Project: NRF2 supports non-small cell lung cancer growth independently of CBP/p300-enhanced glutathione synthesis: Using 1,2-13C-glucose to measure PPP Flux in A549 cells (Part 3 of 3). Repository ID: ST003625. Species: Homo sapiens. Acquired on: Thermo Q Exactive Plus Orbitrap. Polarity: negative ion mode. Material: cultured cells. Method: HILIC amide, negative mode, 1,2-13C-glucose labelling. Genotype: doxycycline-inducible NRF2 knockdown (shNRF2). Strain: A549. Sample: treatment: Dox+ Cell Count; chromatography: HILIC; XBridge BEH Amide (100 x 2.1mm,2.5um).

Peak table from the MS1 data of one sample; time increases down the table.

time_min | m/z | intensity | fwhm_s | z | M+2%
1.09 | 143.070 | 4.8e5 | 7 | - | -
1.09 | 204.981 | 3.4e5 | 5 | - | -
1.10 | 213.149 | 3.5e5 | 3 | - | -
1.11 | 148.906 | 4.6e5 | 2 | - | -
1.11 | 209.949 | 5.7e5 | 2 | 1 | 14
1.11 | 231.943 | 4.2e5 | 2 | - | -
1.12 | 401.266 | 4.8e6 | 3 | 1 | 3
1.12 | 170.118 | 1.6e6 | 3 | 1 | -
1.12 | 85.028 | 3.6e5 | 8 | - | -
1.12 | 134.894 | 3.2e6 | 2 | - | -
1.12 | 148.906 | 5.2e5 | 2 | - | -
1.13 | 128.941 | 1.3e6 | 4 | - | -
1.13 | 162.913 | 1.2e6 | 3 | - | -
1.13 | 115.920 | 1.2e6 | 3 | - | -
1.13 | 136.891 | 1.0e6 | 3 | - | -
1.13 | 110.975 | 8.3e5 | 5 | - | -
1.13 | 115.003 | 2.6e6 | 5 | 1 | -
1.13 | 129.018 | 1.1e6 | 4 | - | -
1.13 | 589.382 | 6.8e5 | 7 | 1 | -
1.13 | 71.013 | 6.2e5 | 4 | - | -
1.13 | 243.899 | 5.7e5 | 3 | - | -
1.13 | 159.918 | 5.7e5 | 3 | - | -
1.13 | 250.892 | 4.8e5 | 3 | - | -
1.13 | 562.874 | 4.6e5 | 8 | - | -
1.13 | 130.938 | 4.1e5 | 4 | - | -
1.13 | 135.894 | 4.0e5 | 3 | - | -
1.13 | 163.911 | 3.8e5 | 2 | - | -
1.13 | 200.129 | 3.5e5 | 3 | - | -
1.14 | 134.894 | 3.4e6 | 2 | - | -
1.14 | 353.049 | 1.8e6 | 3 | 1 | -
1.14 | 248.894 | 1.0e6 | 3 | - | -
1.14 | 233.114 | 3.5e5 | 3 | - | -
1.14 | 61.017 | 4.8e6 | 1 | - | -
1.14 | 560.876 | 1.3e6 | 7 | - | -
1.14 | 406.257 | 9.6e5 | 2 | 1 | -
1.14 | 387.250 | 7.1e5 | 4 | - | -
1.14 | 403.282 | 4.5e5 | 2 | 1 | -
1.14 | 213.124 | 1.4e6 | 2 | 1 | -
1.14 | 182.045 | 4.7e5 | 4 | - | -
1.15 | 130.058 | 1.3e6 | 1 | - | -
1.16 | 65.013 | 2.6e6 | 10 | - | -
1.16 | 427.245 | 5.5e5 | 3 | - | -
1.16 | 63.991 | 4.9e5 | 6 | - | -
1.16 | 722.514 | 4.6e5 | 2 | 1 | -
1.16 | 199.133 | 3.2e5 | 14 | - | -
1.16 | 257.122 | 4.1e5 | 4 | - | -
1.16 | 152.918 | 3.2e5 | 5 | - | -
1.17 | 408.235 | 7.3e5 | 2 | - | -
1.17 | 150.920 | 7.3e5 | 5 | - | -
1.17 | 572.392 | 3.8e5 | 2 | 1 | -
1.17 | 61.985 | 6.5e5 | 1 | - | -
1.17 | 818.593 | 3.7e5 | 3 | - | -
1.17 | 301.768 | 3.0e5 | 3 | - | -
1.18 | 256.119 | 2.5e6 | 4 | - | -
1.18 | 447.283 | 1.6e6 | 2 | 1 | -
1.18 | 217.988 | 5.1e5 | 3 | - | -
1.18 | 219.986 | 3.1e5 | 2 | - | -
1.18 | 420.272 | 3.0e5 | 2 | 1 | -
1.18 | 577.382 | 8.6e5 | 2 | 1 | -
1.18 | 376.209 | 5.0e5 | 2 | 1 | -
1.18 | 303.765 | 5.0e5 | 6 | - | -
1.19 | 447.246 | 1.7e6 | 2 | 1 | -
1.19 | 112.954 | 5.9e5 | 2 | - | -
1.19 | 95.951 | 9.3e5 | 2 | - | -
1.20 | 561.351 | 1.4e6 | 2 | 1 | -
1.20 | 418.220 | 1.3e6 | 2 | 1 | -
1.20 | 200.049 | 3.5e5 | 2 | - | -
1.20 | 61.971 | 3.5e5 | 4 | - | -
1.21 | 146.907 | 1.2e6 | 17 | - | -
1.21 | 462.246 | 5.6e5 | 2 | 1 | -
1.21 | 399.250 | 3.2e5 | 1 | 1 | -
1.21 | 133.991 | 9.8e5 | 7 | - | -
1.21 | 171.102 | 8.4e5 | 4 | - | -
1.21 | 267.091 | 7.8e5 | 5 | - | -
1.21 | 348.122 | 6.8e5 | 2 | 1 | -
1.21 | 237.062 | 4.2e5 | 2 | - | -
1.21 | 134.894 | 2.2e6 | 2 | - | -
1.21 | 285.126 | 2.1e6 | 2 | 1 | -
1.21 | 147.946 | 1.5e6 | 10 | - | -
1.21 | 265.075 | 8.3e5 | 5 | - | -
1.21 | 148.906 | 5.5e5 | 6 | - | -
1.21 | 185.118 | 4.6e5 | 3 | - | -
1.21 | 618.409 | 3.7e5 | 2 | - | -
1.21 | 258.002 | 3.4e5 | 1 | - | -
1.22 | 115.075 | 9.7e5 | 2 | - | -
1.22 | 154.993 | 4.8e5 | 6 | - | -
1.22 | 463.277 | 3.5e5 | 2 | - | -
1.22 | 392.241 | 2.6e6 | 2 | 1 | -
1.22 | 94.994 | 7.8e5 | 2 | - | -
1.22 | 575.222 | 5.0e5 | 2 | - | -
1.22 | 436.173 | 4.1e5 | 2 | - | -
1.23 | 289.102 | 2.1e6 | 2 | 1 | -
1.23 | 173.117 | 1.8e6 | 2 | 1 | -
1.23 | 396.087 | 1.2e6 | 2 | 1 | -
1.23 | 389.266 | 1.2e6 | 2 | 1 | -
1.23 | 462.282 | 6.6e5 | 2 | - | -
1.23 | 215.014 | 4.0e5 | 4 | - | -
1.23 | 185.045 | 3.0e5 | 2 | - | -
1.23 | 115.039 | 3.4e6 | 1 | 1 | -
1.23 | 619.393 | 2.8e6 | 2 | 1 | 8
1.23 | 556.397 | 2.5e6 | 2 | 1 | 6
1.23 | 433.267 | 1.5e6 | 3 | 1 | -
1.23 | 242.176 | 1.2e6 | 2 | 1 | -
1.23 | 528.273 | 1.1e6 | 2 | 1 | 14
1.23 | 761.582 | 9.9e5 | 2 | 1 | 26
1.23 | 199.145 | 9.8e5 | 2 | - | -
1.23 | 399.287 | 8.0e5 | 2 | 1 | -
1.23 | 245.150 | 6.7e5 | 2 | - | -
1.23 | 430.292 | 4.6e5 | 2 | - | -
1.23 | 563.367 | 4.0e5 | 2 | 1 | -
1.23 | 157.086 | 3.9e5 | 39 | - | -
1.23 | 604.394 | 3.4e5 | 2 | 1 | -
1.24 | 123.901 | 4.3e6 | 24 | - | -
1.24 | 385.271 | 7.8e5 | 2 | 1 | -
1.24 | 346.872 | 7.4e5 | 9 | - | -
1.24 | 127.896 | 6.5e5 | 24 | - | -
1.24 | 348.870 | 5.9e5 | 7 | - | -
1.24 | 255.114 | 4.6e5 | 2 | - | -
1.24 | 223.798 | 4.5e5 | 6 | - | -
1.24 | 95.024 | 4.2e5 | 5 | - | -
1.24 | 433.017 | 4.1e5 | 2 | - | -
1.24 | 221.800 | 3.5e5 | 2 | - | -
1.24 | 727.524 | 3.5e5 | 2 | 1 | -
1.24 | 125.899 | 1.7e6 | 24 | - | -
1.24 | 582.378 | 1.0e6 | 2 | 1 | -
1.24 | 321.142 | 9.1e5 | 2 | 1 | -
1.24 | 448.267 | 9.0e5 | 2 | - | -
1.24 | 307.112 | 8.8e5 | 3 | 1 | -
1.24 | 385.235 | 4.5e5 | 2 | - | -
1.24 | 422.251 | 4.3e5 | 2 | - | -
1.24 | 448.230 | 3.9e5 | 2 | - | -
1.24 | 573.351 | 3.4e5 | 2 | - | -
1.25 | 134.894 | 2.1e6 | 1 | - | -
1.25 | 419.251 | 1.2e6 | 2 | 1 | -
1.25 | 370.108 | 4.5e5 | 2 | - | -
1.25 | 580.362 | 4.0e5 | 2 | 1 | -
1.25 | 449.261 | 5.1e5 | 2 | - | -
1.25 | 330.032 | 3.1e5 | 2 | - | -
1.26 | 605.377 | 1.6e6 | 3 | 1 | 8
1.26 | 125.060 | 4.9e5 | 7 | - | -
1.26 | 425.124 | 4.1e5 | 2 | - | -
1.26 | 146.965 | 3.8e6 | 3 | - | -
1.26 | 187.060 | 2.1e6 | 7 | - | -
1.26 | 554.347 | 1.1e6 | 2 | 1 | -
1.26 | 148.906 | 5.6e5 | 4 | - | -
1.27 | 186.113 | 9.2e5 | 8 | - | -
1.28 | 132.867 | 5.2e5 | 6 | - | -
1.28 | 123.055 | 4.1e5 | 38 | - | -
1.28 | 355.224 | 3.9e5 | 5 | - | -
1.28 | 542.381 | 3.2e6 | 4 | 1 | 7
1.28 | 214.108 | 2.6e6 | 7 | 1 | -
1.28 | 172.957 | 9.8e5 | 6 | - | -
1.29 | 119.034 | 3.9e5 | 22 | - | -
1.29 | 115.039 | 1.3e6 | 4 | - | -
1.29 | 347.044 | 8.0e5 | 6 | 2 | -
1.29 | 136.990 | 6.4e5 | 7 | - | -
1.29 | 134.864 | 3.2e5 | 5 | - | -
1.30 | 232.925 | 4.3e5 | 6 | - | -
1.30 | 185.012 | 3.7e5 | 4 | - | -
1.30 | 90.018 | 3.0e5 | 6 | - | -
1.30 | 130.930 | 3.0e5 | 8 | - | -
1.30 | 127.000 | 9.2e5 | 19 | - | -
1.31 | 131.034 | 4.0e5 | 4 | - | -
1.31 | 181.014 | 3.6e5 | 4 | - | -
1.31 | 153.981 | 3.1e5 | 6 | - | -
1.31 | 434.251 | 5.1e6 | 4 | 1 | 5
1.31 | 194.905 | 1.6e6 | 5 | - | -
1.31 | 339.229 | 1.0e6 | 5 | 1 | -
1.31 | 173.045 | 7.6e5 | 5 | 1 | -
1.31 | 407.232 | 6.4e5 | 4 | 1 | 37
1.31 | 297.280 | 4.2e5 | 65 | - | -
1.31 | 208.934 | 4.0e5 | 5 | - | -
1.31 | 249.844 | 3.1e5 | 6 | - | -
1.32 | 117.928 | 1.2e6 | 4 | 1 | -
1.32 | 472.183 | 3.3e5 | 5 | - | -
1.32 | 112.984 | 5.8e5 | 15 | - | -
1.32 | 84.950 | 3.2e5 | 7 | - | -
1.33 | 148.906 | 4.4e5 | 1 | - | -
1.34 | 78.918 | 1.8e6 | 1 | - | -
1.34 | 249.099 | 3.0e5 | 5 | - | -
1.34 | 80.916 | 3.5e6 | 1 | - | -
1.34 | 119.016 | 9.6e5 | 2 | - | -
1.34 | 140.985 | 8.2e5 | 15 | - | -
1.34 | 408.164 | 3.8e5 | 14 | - | -
1.34 | 213.186 | 4.4e5 | 118 | - | -
1.34 | 148.906 | 3.8e5 | 1 | - | -
1.35 | 65.013 | 2.5e6 | 10 | - | -
1.35 | 165.894 | 7.4e5 | 12 | - | -
1.36 | 258.782 | 1.0e6 | 7 | - | -
1.36 | 260.780 | 6.5e5 | 6 | - | -
1.36 | 254.882 | 5.2e5 | 12 | - | -
1.36 | 252.884 | 4.6e5 | 12 | - | -
1.37 | 169.849 | 4.3e6 | 10 | - | -
1.37 | 163.896 | 7.9e5 | 12 | - | -
1.37 | 256.784 | 5.5e5 | 6 | - | -
1.38 | 121.028 | 1.4e6 | 6 | - | -
1.38 | 248.846 | 3.1e5 | 6 | - | -
1.38 | 155.001 | 2.4e6 | 46 | - | -
1.38 | 392.820 | 1.5e6 | 11 | - | -
1.38 | 171.847 | 1.3e6 | 10 | - | -
